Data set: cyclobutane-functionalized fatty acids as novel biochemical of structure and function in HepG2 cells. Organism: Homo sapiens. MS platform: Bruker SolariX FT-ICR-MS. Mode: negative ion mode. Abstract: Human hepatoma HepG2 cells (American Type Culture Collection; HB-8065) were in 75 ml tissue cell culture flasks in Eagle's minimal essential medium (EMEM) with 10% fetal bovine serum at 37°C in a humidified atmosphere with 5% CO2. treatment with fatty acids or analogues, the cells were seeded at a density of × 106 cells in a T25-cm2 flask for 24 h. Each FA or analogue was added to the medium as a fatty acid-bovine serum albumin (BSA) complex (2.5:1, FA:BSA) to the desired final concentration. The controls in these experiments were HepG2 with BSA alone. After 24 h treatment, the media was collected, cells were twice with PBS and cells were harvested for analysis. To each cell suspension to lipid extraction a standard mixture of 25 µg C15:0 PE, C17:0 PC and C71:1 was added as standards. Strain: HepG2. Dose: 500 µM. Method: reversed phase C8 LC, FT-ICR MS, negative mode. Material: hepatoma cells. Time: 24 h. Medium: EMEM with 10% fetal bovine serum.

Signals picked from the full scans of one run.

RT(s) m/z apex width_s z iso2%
1517 788.560 2.7e5 14 1 -
1517 382.270 1.7e5 13 - -
1518 1503.960 4.6e5 10 1 58
1519 832.489 2.2e5 11 1 -
1519 1479.962 1.3e5 10 - -
1520 764.505 1.2e7 12 1 13
1520 254.851 6.9e5 9 3 -
1521 1529.980 5.6e5 8 1 -
1522 760.495 1.6e6 25 1 11
1522 764.458 1.3e5 10 - -
1523 585.463 1.7e5 9 - -
1524 724.313 8.1e5 10 1 10
1524 611.477 4.5e5 8 1 -
1524 760.477 1.3e5 11 - -
1525 688.457 1.5e5 8 - -
1526 802.541 1.7e5 15 - -
1526 1453.953 1.6e5 7 1 -
1528 1066.634 6.0e5 8 1 25
1528 786.545 2.6e5 17 - -
1528 760.513 1.4e5 16 - -
1529 688.477 2.5e6 13 1 11
1529 1040.620 4.6e5 8 1 -
1529 637.492 3.9e5 11 1 -
1529 229.505 1.5e5 13 3 -
1530 916.573 2.0e5 16 - -
1530 816.533 1.4e5 12 - -
1531 1429.952 2.8e5 13 - -
1531 688.492 2.2e5 14 1 -
1532 889.556 2.0e6 19 1 19
1532 786.509 1.1e6 22 - -
1532 836.522 5.4e5 19 - -
1532 787.548 1.4e5 20 - -
1533 714.492 8.0e6 14 1 11
1533 238.178 4.9e5 13 3 -
1533 889.531 1.8e5 14 - -
1533 663.507 1.6e5 14 - -
1533 1403.943 1.6e5 7 1 -
1533 357.261 1.4e5 14 - -
1534 775.530 7.8e5 10 1 -
1534 787.513 6.4e5 18 - -
1534 915.569 3.4e5 15 - -
1534 889.580 1.7e5 15 - -
1534 804.556 1.4e5 19 - -
1535 753.509 3.0e5 18 - -
1535 1277.757 1.9e5 7 1 -
1535 1480.967 1.5e5 19 - -
1536 726.491 3.2e5 8 1 -
1536 837.525 2.9e5 16 - -
1536 1455.969 2.1e5 14 - -
1536 1430.957 1.9e5 11 1 -
1538 1024.626 2.0e5 8 1 -
1539 752.505 6.5e5 16 - -
1539 1025.218 3.4e5 8 1 -
1539 623.469 2.6e5 13 1 -
1539 1456.972 2.4e5 13 1 -
1539 597.454 2.3e5 13 - -
1539 740.477 2.3e5 12 - -
1540 1481.980 1.8e5 17 1 -
1540 740.466 1.4e5 13 - -
1541 740.506 7.1e6 19 1 12
1541 246.850 4.0e5 18 3 -
1543 788.561 3.2e5 14 1 -
1543 1127.726 2.5e5 15 - -
1544 812.523 1.2e6 26 1 -
1544 808.488 1.9e5 19 - -
1544 743.515 1.8e5 15 - -
1544 1131.738 1.7e5 17 - -
1544 814.576 1.4e5 11 - -
1545 827.542 5.8e5 72 - -
1545 1054.635 2.2e5 7 - -
1545 778.519 1.8e5 17 - -
1546 722.496 1.6e5 13 - -
1548 806.490 2.7e5 12 1 -
1548 814.529 2.5e5 22 - -
1548 749.514 1.7e5 18 - -
1549 832.504 1.6e5 14 - -
1549 853.556 3.3e5 47 - -
1549 839.541 2.2e5 24 - -
1550 790.519 3.5e6 13 1 12
1550 748.511 2.4e5 16 - -
1550 263.523 2.2e5 12 3 -
1551 610.530 3.3e5 7 - -
1551 762.383 2.1e5 11 - -
1552 978.642 5.1e5 12 - -
1552 1128.729 1.4e5 24 - -
1553 1004.656 2.4e5 13 1 -
1553 816.534 2.3e5 15 1 -
1554 838.537 3.5e5 14 - -
1554 1091.751 3.3e5 16 - -
1554 1094.771 3.3e5 22 1 -
1554 647.453 3.1e5 27 1 -
1554 1129.744 1.8e5 22 - -
1554 804.555 1.4e5 13 - -
1555 979.646 3.3e5 10 - -
1555 611.533 1.4e5 9 - -
1556 689.521 2.2e5 10 - -
1557 852.552 5.0e5 104 - -
1557 1092.755 2.4e5 14 - -
1557 891.570 1.3e5 10 - -
1558 1093.768 2.9e5 24 - -
1559 673.467 4.7e5 27 1 -
1560 702.492 2.9e5 21 1 -
1560 816.600 2.0e5 8 1 -
1560 774.510 1.9e5 22 - -
1560 699.482 1.6e5 35 - -
1561 613.493 7.5e5 9 1 -
1562 639.508 2.6e6 9 1 11
1562 917.585 1.9e5 13 1 -
1562 213.180 1.5e5 10 - -
1563 563.495 4.8e5 11 1 -
1563 1068.650 4.3e5 8 1 26
1563 589.509 4.2e5 10 1 -
1563 1055.777 2.2e5 16 - -
1563 741.492 1.8e5 12 - -
1564 752.343 1.2e6 9 1 -
1564 728.507 8.6e5 14 1 13
1564 828.545 2.2e5 30 - -
1565 665.522 7.8e5 12 1 11
1565 962.648 1.5e5 10 1 -
1566 1507.992 3.2e5 12 1 -
1566 765.508 1.5e5 10 - -
1566 1057.792 2.8e5 22 1 -
1567 255.523 6.8e5 4 - -
1568 609.546 2.0e5 7 - -
1569 826.538 1.1e6 100 - -
1569 1056.780 1.8e5 20 - -
1570 1060.811 1.7e5 26 - -
1570 691.537 1.3e5 6 - -
1571 255.523 9.3e5 6 3 -
1571 1469.037 2.1e5 19 - -
1572 1018.671 1.7e5 11 1 -
1572 970.691 1.5e5 24 - -
1573 1548.025 1.5e5 15 - -
1574 1050.695 1.7e5 8 - -
1574 1470.041 1.7e5 19 - -
1575 792.534 1.3e6 14 1 15
1575 1099.232 2.5e5 10 1 101
1575 1560.019 1.9e5 10 1 -
1575 1534.011 1.4e6 12 1 -
1575 383.265 1.7e5 17 - -
1575 829.513 1.5e5 22 1 -
1575 1279.769 1.4e5 6 - -
1576 766.520 2.1e7 18 1 11
1576 255.523 1.3e6 11 3 -
1576 383.278 3.2e5 15 2 -
1576 1549.024 1.7e5 11 - -
1577 834.504 4.6e5 19 1 -
1578 1536.018 6.2e5 12 1 22
1578 1510.007 3.0e5 22 - -
1580 1528.055 1.3e5 7 1 -
1581 1483.993 2.6e5 16 1 -
1582 1511.013 3.3e5 20 - -
1583 935.726 1.7e5 28 - -
1583 747.548 1.5e6 116 - -
1583 969.686 2.4e5 24 - -
1584 1031.674 1.8e5 30 - -
1584 691.537 1.5e5 13 - -
1585 1057.688 1.3e5 13 - -
1586 247.522 5.8e5 3 - -
1587 1194.727 2.7e5 7 1 -
1587 749.554 1.9e5 106 - -
1587 790.413 1.8e5 7 1 -
1587 1445.036 1.4e5 19 - -
1587 750.511 1.3e5 7 - -
1588 997.689 1.4e5 13 - -
1588 818.549 1.4e5 31 1 -
1589 1003.750 1.3e5 14 - -
1590 1032.685 1.7e6 8 1 23
1590 690.493 2.4e5 17 - -
1591 996.704 3.0e5 16 - -
1591 1433.984 2.4e5 14 - -
1591 1704.145 1.7e5 8 1 -
1591 1730.155 1.5e5 6 1 -
1591 639.564 1.3e5 14 - -
1592 1022.717 1.8e5 26 - -
1592 358.269 1.5e5 14 - -
1592 716.507 9.9e6 16 1 11
1592 247.522 1.3e6 6 3 -
1592 238.850 6.2e5 13 3 -
1593 1006.671 1.2e6 9 1 24
1593 1460.002 1.1e6 12 1 35
1593 690.589 4.1e5 8 1 -
1593 995.700 3.6e5 20 - -
1593 638.560 3.0e5 11 - -
1593 1434.987 2.7e5 13 - -
1594 742.521 2.2e7 16 1 11
1594 788.525 1.0e6 36 1 15
1594 641.523 4.4e5 17 1 -
1594 371.277 3.2e5 12 2 -
1594 999.711 2.5e5 30 1 -
1594 784.491 1.9e5 15 1 -
1594 716.541 1.6e5 17 1 -
1594 1537.029 1.5e5 12 - -
1594 148.515 1.4e5 18 - -
1594 716.549 1.4e5 15 1 -
1595 247.522 1.3e6 11 3 -
1595 716.492 7.4e5 7 1 15
1595 810.506 3.4e5 17 1 -
1595 664.575 3.0e5 13 1 -
1595 371.265 1.7e5 15 2 -
